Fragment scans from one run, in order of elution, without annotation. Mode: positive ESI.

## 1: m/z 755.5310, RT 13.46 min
```
117.087: 0.336
117.092: 1.000
117.097: 0.462
157.126: 0.780
175.132: 0.378
233.175: 0.460
257.259: 0.335
315.382: 0.359
332.292: 0.351
715.415: 0.517
```

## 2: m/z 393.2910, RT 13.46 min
```
105.071: 0.689
109.103: 0.500
119.087: 0.757
135.117: 0.570
137.134: 1.000
199.144: 0.716
203.179: 0.513
262.185: 0.513
287.295: 0.905
317.318: 0.541
```

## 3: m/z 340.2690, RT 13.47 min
```
59.048: 0.370
108.085: 0.370
134.099: 0.389
170.108: 0.759
198.134: 0.426
211.955: 0.482
216.145: 0.389
269.180: 0.574
298.227: 1.000
299.320: 0.611
```

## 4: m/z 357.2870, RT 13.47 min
```
82.079: 0.890
97.099: 0.439
123.118: 0.305
173.086: 0.342
181.158: 0.390
185.066: 0.305
191.074: 0.366
210.115: 0.305
217.151: 0.305
231.164: 1.000
```

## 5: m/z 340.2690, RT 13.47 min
```
74.096: 0.868
81.069: 0.605
94.065: 0.631
97.100: 0.658
109.096: 0.684
109.106: 0.684
117.072: 1.000
199.146: 0.605
216.175: 0.605
299.315: 0.947
```

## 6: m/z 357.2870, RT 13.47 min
```
95.080: 0.725
105.069: 0.750
111.114: 0.650
141.091: 0.825
144.076: 0.600
162.070: 0.700
174.132: 0.725
176.145: 0.675
240.099: 1.000
260.113: 0.675
```

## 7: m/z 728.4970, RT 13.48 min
```
129.112: 0.046
175.139: 0.061
292.860: 0.055
326.971: 0.066
349.356: 0.104
380.301: 0.078
407.297: 0.046
549.507: 0.055
683.420: 0.047
728.502: 1.000
```

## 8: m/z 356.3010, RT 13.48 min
```
89.076: 0.416
107.046: 0.429
123.114: 0.598
162.126: 0.559
170.108: 0.546
245.200: 1.000
261.269: 0.636
270.004: 0.442
325.184: 0.429
336.019: 0.455
```

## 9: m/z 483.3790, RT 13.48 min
```
134.092: 1.000
135.117: 0.559
229.244: 0.678
273.059: 0.424
283.279: 0.424
359.298: 0.508
392.264: 0.475
442.303: 0.678
443.314: 0.424
443.362: 0.508
```

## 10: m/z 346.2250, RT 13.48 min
```
93.078: 0.694
147.107: 0.449
163.149: 0.490
185.059: 0.490
192.150: 0.490
211.160: 0.429
233.059: 0.694
269.034: 1.000
303.203: 0.551
330.241: 0.571
```

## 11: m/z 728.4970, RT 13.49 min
```
175.141: 1.000
217.153: 0.600
237.232: 0.900
327.298: 0.700
387.225: 0.850
460.195: 0.550
473.354: 0.825
529.428: 0.875
590.449: 0.625
654.520: 0.650
```

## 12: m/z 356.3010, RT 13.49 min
```
107.086: 0.651
109.097: 0.581
111.126: 1.000
113.095: 0.581
163.080: 0.861
187.158: 0.698
217.202: 0.581
218.080: 0.953
229.189: 0.628
273.218: 0.558
```

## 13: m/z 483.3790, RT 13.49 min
```
101.062: 0.174
105.066: 0.159
113.101: 0.225
154.162: 0.145
215.174: 0.188
217.105: 0.174
284.181: 0.391
441.288: 0.210
442.299: 1.000
443.389: 0.159
```

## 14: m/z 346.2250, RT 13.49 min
```
93.071: 0.408
95.047: 0.428
95.062: 1.000
149.127: 0.530
153.036: 0.408
219.106: 0.510
248.148: 0.428
302.155: 0.673
328.318: 0.653
346.227: 0.459
```

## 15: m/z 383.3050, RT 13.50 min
```
83.088: 0.487
93.076: 0.350
97.110: 1.000
123.115: 0.297
125.137: 0.747
175.124: 0.381
201.962: 0.343
207.214: 0.365
255.211: 0.396
342.326: 0.335
```

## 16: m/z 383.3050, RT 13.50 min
```
81.072: 0.354
95.093: 1.000
107.089: 0.354
109.105: 0.569
133.054: 0.331
165.169: 0.269
175.114: 0.261
197.100: 0.315
227.185: 0.346
259.218: 0.254
```

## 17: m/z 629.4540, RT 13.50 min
```
133.084: 0.383
134.090: 0.367
228.172: 0.383
271.259: 0.400
286.184: 0.617
293.219: 0.550
295.309: 1.000
317.205: 0.708
354.235: 0.784
589.131: 0.467
```

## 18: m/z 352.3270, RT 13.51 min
```
72.092: 0.245
95.086: 0.400
145.032: 0.237
160.119: 0.222
214.129: 0.185
240.272: 0.274
297.212: 0.200
323.260: 0.185
324.268: 0.222
352.325: 1.000
```

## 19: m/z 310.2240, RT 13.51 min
```
93.071: 0.538
125.100: 1.000
210.130: 0.904
212.142: 0.750
223.984: 0.596
226.157: 0.577
252.989: 0.769
253.103: 0.673
253.172: 0.519
268.298: 0.981
```

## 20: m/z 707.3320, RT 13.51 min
```
101.069: 0.213
186.105: 0.205
191.187: 0.181
395.243: 0.189
407.980: 0.197
455.416: 0.228
607.397: 0.191
663.450: 1.000
665.560: 0.268
672.558: 0.181
```

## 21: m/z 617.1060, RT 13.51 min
```
178.111: 0.636
191.181: 0.636
267.226: 0.606
281.175: 0.636
309.256: 1.000
320.099: 0.636
342.210: 0.757
511.280: 0.606
555.535: 0.636
599.540: 0.636
```

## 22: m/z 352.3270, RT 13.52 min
```
86.097: 0.833
123.123: 0.555
156.144: 0.481
174.133: 0.463
175.027: 1.000
200.207: 0.463
240.169: 0.796
241.234: 0.648
280.209: 0.519
310.243: 0.981
```

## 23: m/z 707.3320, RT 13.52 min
```
101.059: 0.084
101.068: 0.066
227.217: 0.045
431.416: 0.084
608.404: 0.044
627.553: 0.073
629.544: 0.083
663.457: 0.090
690.596: 0.053
707.339: 1.000
```

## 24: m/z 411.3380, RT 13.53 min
```
71.088: 0.541
97.103: 1.000
99.078: 0.492
109.105: 0.820
123.115: 0.853
127.115: 0.459
149.130: 0.656
155.093: 0.525
271.216: 0.557
314.252: 0.492
```

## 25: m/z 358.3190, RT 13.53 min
```
97.103: 1.000
116.064: 0.681
120.049: 1.000
175.055: 0.636
191.147: 0.750
198.232: 0.613
259.093: 0.727
287.181: 0.750
329.212: 0.681
341.021: 0.591
```

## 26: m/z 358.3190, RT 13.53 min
```
119.085: 0.500
120.092: 0.739
123.121: 0.544
138.136: 0.522
176.147: 0.587
189.051: 0.587
232.110: 0.565
265.232: 0.522
341.170: 0.500
358.316: 1.000
```

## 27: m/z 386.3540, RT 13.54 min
```
116.146: 1.000
161.071: 0.537
175.153: 0.685
217.111: 0.426
266.145: 0.722
271.151: 0.407
332.236: 0.556
346.213: 0.463
346.241: 0.722
386.352: 0.512
```

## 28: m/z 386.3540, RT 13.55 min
```
98.102: 0.206
109.024: 0.235
228.199: 1.000
261.168: 0.431
287.261: 0.235
304.300: 0.579
306.191: 0.255
332.204: 0.255
368.345: 0.226
380.217: 0.235
```

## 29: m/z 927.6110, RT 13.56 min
```
309.209: 0.027
645.326: 0.049
683.962: 0.045
728.513: 0.039
741.832: 0.039
748.553: 0.031
759.524: 0.031
884.507: 0.028
892.991: 0.035
927.599: 1.000
```

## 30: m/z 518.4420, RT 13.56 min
```
109.099: 0.645
121.099: 0.622
123.115: 0.783
250.066: 0.691
319.263: 1.000
419.344: 0.783
445.270: 0.852
471.466: 0.691
472.231: 0.645
516.494: 0.714
```

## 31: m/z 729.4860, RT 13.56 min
```
89.071: 0.031
101.059: 0.017
269.787: 0.020
349.066: 0.015
354.346: 0.015
416.012: 0.019
429.260: 0.016
517.483: 0.017
567.211: 0.021
729.492: 1.000
```

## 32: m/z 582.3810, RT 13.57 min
```
87.040: 0.760
87.048: 0.560
215.138: 0.660
225.164: 0.800
285.285: 1.000
318.234: 0.560
323.238: 0.520
424.348: 0.480
450.467: 0.860
537.407: 0.600
```

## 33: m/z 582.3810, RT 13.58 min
```
131.038: 0.396
173.165: 0.736
185.160: 0.453
221.148: 1.000
279.295: 0.547
287.154: 0.623
316.181: 0.547
365.238: 0.415
424.354: 0.377
542.415: 0.434
```

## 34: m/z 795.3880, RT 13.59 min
```
151.152: 0.042
175.131: 0.084
255.160: 0.033
403.267: 0.043
416.324: 0.059
572.367: 0.034
594.118: 0.038
663.449: 0.031
761.439: 0.035
795.398: 1.000
```

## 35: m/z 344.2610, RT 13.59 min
```
105.001: 0.439
107.048: 0.463
116.049: 0.439
123.026: 0.610
147.026: 0.585
161.132: 0.488
163.154: 1.000
184.961: 0.707
193.088: 0.634
326.283: 0.634
```

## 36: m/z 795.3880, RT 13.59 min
```
101.105: 0.030
117.098: 0.053
203.153: 0.039
297.190: 0.034
539.382: 0.065
579.407: 0.029
686.331: 0.027
767.486: 0.037
778.573: 0.027
795.397: 1.000
```

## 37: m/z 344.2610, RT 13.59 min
```
105.000: 0.447
109.073: 0.425
137.129: 0.532
203.165: 0.425
230.105: 0.532
231.121: 0.511
266.152: 0.532
275.163: 0.809
285.155: 0.447
300.189: 1.000
```

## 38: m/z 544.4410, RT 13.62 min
```
85.102: 0.100
137.133: 0.176
198.143: 0.086
426.370: 0.123
427.363: 0.083
452.531: 0.093
508.446: 0.086
509.462: 0.100
526.464: 1.000
527.449: 0.140
```

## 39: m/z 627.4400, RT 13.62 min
```
133.080: 0.523
193.206: 0.477
197.185: 0.500
231.192: 0.523
264.265: 0.477
315.196: 1.000
353.220: 0.796
371.208: 0.614
378.222: 0.500
454.343: 0.568
```

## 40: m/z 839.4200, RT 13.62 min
```
117.058: 0.043
130.040: 0.055
225.130: 0.047
305.195: 0.092
383.119: 0.047
421.303: 0.051
563.393: 0.176
760.557: 0.063
821.518: 0.049
839.425: 1.000
```

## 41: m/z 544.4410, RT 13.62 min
```
201.164: 0.202
225.191: 0.379
358.352: 0.263
409.349: 0.208
426.385: 0.269
444.402: 0.196
445.278: 0.245
526.454: 1.000
526.473: 0.834
527.471: 0.819
```

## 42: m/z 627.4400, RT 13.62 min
```
89.058: 1.000
113.077: 0.500
133.084: 0.437
330.179: 0.531
342.273: 0.391
456.326: 0.562
483.312: 0.422
490.995: 0.500
547.329: 0.391
609.468: 0.875
```

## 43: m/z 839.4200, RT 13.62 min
```
87.049: 0.037
173.104: 0.059
320.225: 0.128
461.371: 0.034
743.580: 0.061
744.018: 0.035
760.569: 0.037
776.565: 0.033
793.538: 0.033
839.424: 1.000
```

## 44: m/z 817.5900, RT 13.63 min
```
117.089: 0.578
175.138: 0.516
176.139: 0.505
219.090: 0.485
349.276: 0.526
357.062: 0.475
552.000: 0.464
712.596: 0.413
737.484: 0.495
817.586: 1.000
```

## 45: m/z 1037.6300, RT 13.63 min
```
115.081: 0.044
174.107: 0.018
229.197: 0.019
304.122: 0.032
488.591: 0.022
510.535: 0.019
664.413: 0.020
697.423: 0.022
731.479: 0.033
1037.617: 1.000
```

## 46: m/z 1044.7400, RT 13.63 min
```
130.895: 0.061
197.114: 0.069
215.167: 0.106
305.297: 0.087
466.157: 0.093
727.453: 0.127
727.487: 0.087
856.537: 0.061
987.618: 0.135
1044.744: 1.000
```

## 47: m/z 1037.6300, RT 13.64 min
```
302.705: 0.096
424.316: 0.056
590.548: 0.072
633.490: 0.123
680.442: 0.083
686.464: 0.067
778.466: 0.064
800.164: 0.094
957.832: 0.163
1037.644: 1.000
```

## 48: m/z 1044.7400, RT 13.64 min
```
231.159: 0.033
327.271: 0.071
369.267: 0.054
483.326: 0.027
527.344: 0.026
573.299: 0.025
727.495: 0.021
823.750: 0.024
878.552: 0.037
1044.727: 1.000
```

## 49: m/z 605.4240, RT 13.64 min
```
74.099: 0.045
157.107: 0.063
195.125: 0.057
257.179: 0.059
333.236: 0.068
342.229: 0.050
505.341: 0.054
587.435: 0.052
587.556: 0.145
605.416: 1.000
```

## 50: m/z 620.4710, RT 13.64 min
```
100.112: 0.107
117.093: 0.065
137.104: 0.070
175.111: 0.082
227.206: 1.000
228.220: 0.155
557.457: 0.099
565.284: 0.070
569.464: 0.068
603.388: 0.085
```

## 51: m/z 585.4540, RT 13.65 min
```
100.086: 0.978
111.120: 0.778
177.112: 0.644
230.117: 0.600
300.183: 1.000
372.234: 0.667
442.115: 0.689
458.928: 0.778
479.403: 0.600
545.374: 0.600
```

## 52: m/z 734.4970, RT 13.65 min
```
233.165: 0.694
265.217: 0.583
425.327: 1.000
485.462: 0.694
643.474: 0.834
654.537: 0.722
674.549: 0.694
678.414: 0.945
698.576: 0.750
718.474: 0.639
```

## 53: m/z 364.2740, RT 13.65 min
```
95.082: 1.000
140.110: 0.724
151.147: 0.655
161.134: 0.827
196.970: 0.827
241.099: 0.724
251.125: 0.655
264.168: 0.655
292.137: 0.655
347.280: 0.759
```

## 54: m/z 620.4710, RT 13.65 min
```
100.116: 0.043
153.093: 0.076
220.074: 0.038
227.202: 1.000
228.201: 0.132
422.281: 0.047
427.287: 0.045
473.406: 0.069
519.959: 0.038
586.381: 0.040
```

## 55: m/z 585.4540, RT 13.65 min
```
95.085: 0.132
133.086: 0.095
151.150: 0.116
248.162: 0.127
313.221: 0.095
371.223: 0.105
379.199: 0.142
569.398: 0.105
580.719: 0.105
585.458: 1.000
```

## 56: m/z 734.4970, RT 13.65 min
```
99.115: 0.377
133.087: 0.396
143.108: 0.377
299.257: 0.377
312.996: 0.529
424.247: 0.453
433.344: 1.000
643.514: 0.755
699.508: 0.472
700.569: 0.472
```

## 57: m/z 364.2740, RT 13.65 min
```
107.086: 0.737
107.096: 0.305
110.103: 0.453
119.954: 0.253
137.134: 0.284
179.066: 0.347
247.070: 1.000
267.210: 0.242
319.110: 0.242
347.131: 0.253
```

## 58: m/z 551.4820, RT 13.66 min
```
81.070: 0.203
84.089: 0.137
95.090: 0.236
109.102: 0.394
109.111: 0.193
111.120: 0.200
427.355: 0.256
453.376: 0.167
468.250: 0.122
551.490: 1.000
```

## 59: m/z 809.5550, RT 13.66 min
```
276.895: 0.574
320.249: 0.511
367.360: 0.489
449.104: 0.574
591.877: 0.511
682.213: 0.553
686.945: 0.574
748.045: 1.000
764.616: 0.617
765.474: 0.489
```

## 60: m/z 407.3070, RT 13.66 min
```
88.033: 1.000
110.074: 0.983
122.106: 0.724
123.120: 0.724
149.138: 0.569
175.159: 0.552
227.149: 0.517
249.271: 0.569
326.345: 0.914
367.299: 0.724
```

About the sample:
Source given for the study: cover crops
Preparation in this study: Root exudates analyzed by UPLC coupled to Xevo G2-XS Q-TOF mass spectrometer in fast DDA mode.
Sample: material: root exudate
Title: CoverCrop RootExudates LCMS/MS DDA
